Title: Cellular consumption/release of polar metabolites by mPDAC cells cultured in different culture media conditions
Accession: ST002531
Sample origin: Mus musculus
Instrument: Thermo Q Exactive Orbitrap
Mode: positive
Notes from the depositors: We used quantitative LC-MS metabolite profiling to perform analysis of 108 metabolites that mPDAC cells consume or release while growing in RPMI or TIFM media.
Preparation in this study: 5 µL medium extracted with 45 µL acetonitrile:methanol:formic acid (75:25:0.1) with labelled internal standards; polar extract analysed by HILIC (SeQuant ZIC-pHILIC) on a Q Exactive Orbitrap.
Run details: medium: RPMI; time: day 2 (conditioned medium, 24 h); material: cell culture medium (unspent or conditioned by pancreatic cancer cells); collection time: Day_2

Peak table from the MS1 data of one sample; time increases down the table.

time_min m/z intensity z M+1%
3.53 168.077 9.7e4 - -
3.53 199.145 9.7e4 - -
3.53 162.562 9.2e4 - -
3.53 149.338 9.1e4 - -
3.53 540.448 8.8e4 - -
3.53 173.129 8.6e4 - -
3.53 206.103 8.5e4 - -
3.53 264.160 8.4e4 - -
3.53 97.534 7.6e4 - -
3.53 85.202 7.6e4 - -
3.55 166.098 6.4e5 1 18
3.55 246.156 4.7e5 - -
3.55 152.071 3.3e5 - -
3.55 127.069 3.3e5 - -
3.55 638.166 3.0e5 - -
3.55 79.042 2.9e5 - -
3.55 159.543 2.4e5 - -
3.55 80.050 2.3e5 - -
3.55 174.117 2.1e5 - -
3.55 293.157 2.1e5 - -
3.55 662.506 2.0e5 - -
3.55 228.124 1.7e5 - -
3.55 159.482 1.6e5 - -
3.55 133.073 1.5e5 - -
3.55 294.445 1.5e5 - -
3.55 179.067 1.5e5 - -
3.55 92.482 1.4e5 - -
3.55 350.418 1.4e5 - -
3.55 168.776 1.3e5 - -
3.55 250.988 1.3e5 - -
3.55 232.648 1.3e5 - -
3.55 256.782 1.3e5 - -
3.55 200.128 1.3e5 - -
3.55 212.128 1.3e5 - -
3.55 188.445 1.2e5 - -
3.55 193.092 1.1e5 - -
3.55 159.599 1.1e5 - -
3.55 469.812 1.1e5 - -
3.55 107.608 1.1e5 - -
3.55 184.731 1.1e5 - -
3.55 74.222 1.0e5 - -
3.55 184.134 1.0e5 - -
3.55 212.165 9.9e4 - -
3.55 234.134 9.9e4 - -
3.55 102.128 9.1e4 - -
3.57 129.062 5.2e5 - -
3.57 123.043 3.1e5 - -
3.57 170.093 2.8e5 - -
3.57 158.093 2.4e5 - -
3.57 173.102 2.0e5 - -
3.57 176.113 1.7e5 - -
3.57 208.118 1.7e5 - -
3.57 174.055 1.6e5 - -
3.57 180.066 1.5e5 - -
3.57 242.159 9.1e4 - -
3.57 201.160 8.4e4 - -
3.57 256.175 8.0e4 - -
3.57 354.286 7.6e4 - -
3.57 213.124 7.6e4 - -
3.57 225.124 7.3e4 - -
3.59 120.102 3.1e5 - -
3.59 184.109 1.1e5 - -
3.59 388.343 8.2e4 - -
3.59 281.170 7.1e4 - -
3.61 228.269 1.9e5 - -
3.61 174.113 1.7e5 - -
3.61 144.066 1.7e5 - -
3.61 195.067 1.5e5 - -
3.63 204.124 2.1e5 - -
3.63 191.092 1.0e5 - -
3.63 353.267 8.1e4 - -
3.63 200.084 5.5e4 - -
3.65 233.915 4.3e5 - -
3.65 103.956 2.3e5 - -
3.65 209.122 1.3e5 - -
3.65 237.912 9.7e4 - -
3.65 135.115 7.6e4 - -
3.65 825.713 5.5e4 - -
3.65 200.076 5.2e4 - -
3.65 201.113 4.9e4 - -
3.65 145.980 4.8e4 - -
3.67 235.914 3.9e5 - -
3.67 250.094 3.0e5 - -
3.67 315.113 2.1e5 - -
3.67 232.155 1.1e5 - -
3.67 212.104 9.5e4 - -
3.67 195.088 5.4e4 - -
3.69 247.108 2.5e5 1 18
3.69 105.954 1.1e5 - -
3.69 174.105 8.5e4 - -
3.69 381.298 6.5e4 - -
3.69 440.055 5.9e4 - -
3.71 220.064 1.3e5 - -
3.71 144.976 5.4e4 - -
3.77 188.129 3.5e5 1 10
3.77 170.118 2.1e5 1 21
3.77 399.028 8.2e4 - -
3.77 253.129 6.5e4 - -
3.79 146.102 1.8e5 - -
3.79 270.155 1.5e5 - -
3.79 147.077 1.5e5 - -
3.79 147.094 4.8e4 - -
3.81 151.053 8.5e4 - -
3.81 132.075 6.0e4 - -
3.83 201.124 9.4e4 - -
3.83 342.172 6.1e4 - -
3.87 252.110 1.4e5 - -
3.87 136.062 5.6e4 - -
3.87 158.118 5.4e4 - -
3.89 176.038 1.6e5 - -
3.93 282.192 2.6e5 - -
3.93 134.081 2.4e5 - -
3.93 187.112 7.5e4 - -
3.93 380.088 7.4e4 - -
3.95 133.107 9.9e4 - -
3.95 159.086 9.0e4 - -
3.97 254.160 7.4e4 - -
4.00 180.124 1.2e5 - -
4.00 207.107 1.2e5 - -
4.00 147.086 8.1e4 - -
4.00 395.277 4.9e4 - -
4.02 170.073 5.3e5 - -
4.02 170.102 2.3e5 - -
4.02 210.080 9.9e4 - -
4.02 468.390 7.6e4 - -
4.02 111.056 6.9e4 - -
4.02 140.082 4.9e4 - -
4.04 170.071 3.0e5 - -
4.04 170.053 1.2e5 - -
4.04 163.076 4.7e4 - -
4.06 193.098 1.9e5 - -
4.06 159.541 1.4e5 - -
4.06 245.068 1.4e5 - -
4.06 244.168 1.4e5 - -
4.06 322.911 1.3e5 - -
4.06 352.033 1.2e5 - -
4.06 170.113 1.2e5 - -
4.06 169.098 1.2e5 - -
4.06 300.278 1.0e5 - -
4.06 208.118 7.9e4 - -
4.06 325.228 7.0e4 - -
4.06 250.889 6.6e4 - -
4.06 518.902 5.5e4 - -
4.06 281.114 5.5e4 - -
4.06 350.419 5.3e4 - -
4.06 75.100 5.2e4 - -
4.06 163.108 5.0e4 - -
4.06 411.560 5.0e4 - -
4.06 188.445 4.8e4 - -
4.08 160.097 4.4e5 - -
4.08 273.059 3.5e5 - -
4.08 290.117 3.2e5 - -
4.08 377.146 1.9e5 - -
4.08 235.093 1.2e5 - -
4.08 186.077 9.8e4 - -
4.08 356.372 8.7e4 - -
4.08 161.097 8.5e4 - -
4.08 233.092 7.7e4 - -
4.08 865.326 7.3e4 - -
4.08 424.007 7.3e4 - -
4.08 523.462 7.2e4 - -
4.08 180.102 7.1e4 - -
4.08 350.413 6.7e4 - -
4.08 586.860 6.6e4 - -
4.08 332.150 6.4e4 - -
4.08 469.808 6.3e4 - -
4.08 138.092 6.0e4 - -
4.08 284.198 5.8e4 - -
4.08 128.710 5.6e4 - -
4.08 384.583 5.5e4 - -
4.08 92.482 5.4e4 - -
4.08 232.649 5.3e4 - -
4.08 213.114 5.2e4 - -
4.08 164.102 4.7e4 - -
4.08 162.562 4.7e4 - -
4.09 171.079 4.4e5 - -
4.09 195.082 3.1e5 - -
4.09 347.141 2.6e5 - -
4.09 124.076 2.2e5 - -
4.09 283.104 1.9e5 - -
4.09 247.075 1.5e5 - -
4.09 340.349 8.4e4 - -
4.09 662.514 7.8e4 - -
4.09 128.072 7.5e4 - -
4.09 388.255 7.0e4 - -
4.09 159.483 7.0e4 - -
4.09 405.200 6.9e4 - -
4.09 318.196 6.8e4 - -
4.09 344.228 6.2e4 - -
4.09 256.783 5.8e4 - -
4.09 341.049 5.6e4 - -
4.09 98.825 5.6e4 - -
4.09 138.066 5.3e4 - -
4.09 360.324 5.2e4 - -
4.09 168.776 4.9e4 - -
4.09 89.217 4.7e4 - -
4.09 197.556 4.7e4 - -
4.11 242.114 4.8e5 1 15
4.11 258.109 1.2e5 - -
4.11 221.142 8.8e4 - -
4.11 138.055 8.7e4 - -
4.11 194.104 8.6e4 - -
4.11 233.114 8.2e4 - -
4.11 662.507 7.4e4 - -
4.11 385.327 6.8e4 - -
4.11 191.164 6.7e4 - -
4.11 634.452 6.5e4 - -
4.11 153.068 5.6e4 - -
4.11 520.510 5.2e4 - -
4.11 216.327 5.2e4 - -
4.11 179.950 5.2e4 - -
4.11 753.787 5.1e4 - -
4.11 184.731 5.0e4 - -
4.11 85.261 5.0e4 - -
4.11 192.272 4.9e4 - -
4.11 237.124 4.7e4 - -
4.11 221.040 4.7e4 - -
4.13 121.040 3.0e5 - -
4.13 119.072 1.6e5 - -
4.13 170.066 1.3e5 - -
4.13 159.538 1.3e5 - -
4.13 170.096 1.2e5 - -
4.13 638.156 1.1e5 - -
4.13 170.108 9.5e4 - -
4.13 159.598 6.7e4 - -
4.13 335.076 6.6e4 - -
4.13 796.679 5.2e4 - -
4.13 149.337 4.9e4 - -
4.13 213.094 4.9e4 - -
4.15 170.099 1.6e5 - -
4.15 258.147 6.0e4 - -
4.15 278.249 5.6e4 - -
4.15 202.108 5.2e4 - -
4.15 386.327 5.1e4 - -
4.17 137.046 2.2e5 - -
4.17 337.140 6.2e4 - -
4.17 294.207 4.8e4 - -
4.19 232.155 1.1e5 - -
4.19 192.135 7.5e4 - -
4.19 364.343 5.6e4 - -
4.21 176.093 1.2e5 - -
4.21 168.150 8.4e4 - -
4.21 205.091 8.0e4 - -
4.21 163.089 7.8e4 - -
4.23 150.055 5.7e5 1 8
4.23 136.043 1.7e5 - -
4.23 240.192 7.2e4 - -
4.28 165.105 1.5e5 - -
4.28 241.094 7.8e4 - -
4.28 164.092 7.2e4 - -
4.28 167.082 6.2e4 - -
4.30 271.075 2.0e5 - -
4.30 328.140 1.7e5 - -
4.30 312.131 6.2e4 - -
4.30 146.063 5.6e4 - -
4.32 238.108 3.7e5 1 14
4.32 245.125 9.4e4 - -
4.32 216.160 8.2e4 - -
4.32 192.102 4.8e4 - -
4.34 316.119 5.8e4 - -
4.36 209.103 3.0e5 - -
4.36 124.040 6.5e4 - -
4.36 247.124 5.6e4 - -
4.36 218.103 5.0e4 - -
4.40 226.129 3.1e5 - -
4.40 146.082 1.7e5 - -
4.40 219.080 6.3e4 - -
4.42 77.070 8.6e4 - -
4.42 231.085 7.0e4 - -
4.42 104.074 5.2e4 - -
4.44 281.202 1.1e5 - -
4.44 130.066 6.9e4 - -
4.46 219.135 2.1e5 - -
4.46 237.137 1.0e5 - -
4.48 206.082 1.0e5 - -
4.50 283.144 5.1e4 - -
4.50 120.056 4.8e4 - -
4.52 268.105 1.6e5 - -
4.52 205.074 4.9e4 - -
4.54 181.109 6.7e5 - -
4.54 282.127 6.0e5 - -
4.54 387.097 2.1e5 - -
4.54 163.098 7.9e4 - -
4.54 70.780 7.4e4 - -
4.54 378.072 6.6e4 - -
4.54 281.123 5.8e4 - -
4.54 494.212 5.1e4 - -
4.54 239.150 5.0e4 - -
4.56 278.138 4.6e5 - -
4.56 323.175 1.0e5 - -
4.56 177.124 7.5e4 - -
4.58 328.131 1.0e5 - -
4.58 174.113 8.7e4 - -
4.58 281.116 7.4e4 - -
4.58 386.101 6.1e4 - -
4.60 402.127 7.9e4 - -
4.60 156.102 6.4e4 - -
4.62 268.151 5.2e4 - -
4.64 187.108 5.5e4 - -
4.66 172.097 1.8e5 - -
4.66 183.116 6.0e4 - -
4.68 178.108 1.8e5 - -
4.68 262.130 5.7e4 - -
4.70 224.092 1.3e5 - -
4.70 189.124 9.3e4 - -
4.72 258.109 4.4e5 - -
4.72 166.090 3.1e5 - -
4.72 250.140 1.1e5 - -
4.72 112.051 7.0e4 - -
4.74 268.143 1.3e5 - -
4.76 282.166 1.3e5 - -
4.78 168.947 5.3e4 - -
4.78 259.113 4.7e4 - -
4.80 276.145 1.9e5 - -
4.82 128.954 3.2e5 - -
4.82 327.125 9.9e4 - -
4.82 326.127 4.8e4 - -
4.84 136.062 4.8e5 - -
4.84 130.098 3.3e5 - -
4.84 142.076 3.3e5 - -
4.84 324.126 2.1e5 - -
4.84 182.106 1.3e5 - -
4.84 137.069 1.1e5 - -
4.84 149.093 6.0e4 - -
4.84 119.100 5.9e4 - -
4.84 70.065 5.1e4 - -
4.84 203.114 4.8e4 - -
4.86 162.105 1.3e5 - -
4.86 142.086 9.0e4 - -
4.86 164.121 8.9e4 - -
4.86 221.093 6.3e4 - -
4.86 153.066 4.9e4 - -
4.86 237.124 4.9e4 - -
4.88 140.076 6.1e5 - -
4.88 180.066 4.2e5 1 9
4.88 175.145 5.3e4 - -
4.92 288.124 8.3e4 - -
4.92 147.081 5.8e4 - -
4.94 156.139 7.3e4 - -
4.94 210.124 5.2e4 - -
4.96 258.171 8.1e4 - -
4.96 137.037 5.6e4 - -
4.96 104.074 5.4e4 - -
4.98 134.027 5.1e5 - -
4.98 206.123 2.0e5 - -
4.98 244.141 6.9e4 - -
4.98 236.130 6.7e4 - -
5.00 424.046 5.8e4 - -
5.04 135.067 9.3e4 - -
5.04 144.066 9.0e4 - -
5.04 370.155 6.9e4 - -
5.04 180.106 5.6e4 - -
5.04 157.074 5.5e4 - -
5.06 117.080 3.5e5 - -
5.06 152.057 7.9e4 - -
5.06 439.383 5.1e4 - -
5.08 146.118 3.3e5 1 10
5.08 309.152 9.5e4 - -
5.08 141.067 6.2e4 - -
5.08 199.108 5.8e4 - -
5.10 159.537 8.3e4 - -
5.10 210.113 6.4e4 - -
5.12 454.420 3.1e5 1 20
5.12 79.029 2.6e5 - -
5.12 328.173 1.2e5 - -
5.12 380.338 6.5e4 - -
5.12 142.134 6.3e4 - -
5.12 138.092 5.5e4 - -
5.12 385.326 5.4e4 - -
5.12 590.427 5.1e4 - -
5.12 195.088 5.0e4 - -
5.14 139.067 3.9e5 - -
5.14 158.112 2.3e5 - -
5.14 117.094 1.0e5 - -
5.14 172.093 9.5e4 - -
5.14 324.092 9.3e4 - -
5.14 246.171 6.0e4 - -
5.14 125.091 5.6e4 - -
5.14 256.176 4.7e4 - -
5.14 282.151 4.7e4 - -
5.16 117.090 6.3e5 - -
5.16 228.173 3.8e5 - -
5.16 251.131 3.4e5 - -
5.16 117.092 2.8e5 - -
5.16 228.145 2.4e5 - -
5.16 117.073 1.8e5 - -
5.16 117.096 1.7e5 - -
5.16 230.145 1.3e5 - -
5.16 214.181 7.9e4 - -
5.16 553.901 7.5e4 - -
5.16 200.129 7.5e4 - -
5.16 180.094 6.8e4 - -
5.16 224.129 5.4e4 - -
5.16 753.789 5.3e4 - -
5.16 188.958 5.3e4 - -
5.18 183.116 6.2e5 - -
5.18 116.079 4.0e5 - -
5.18 355.218 3.0e5 1 18
5.18 89.090 3.0e5 - -
5.18 305.125 2.6e5 - -
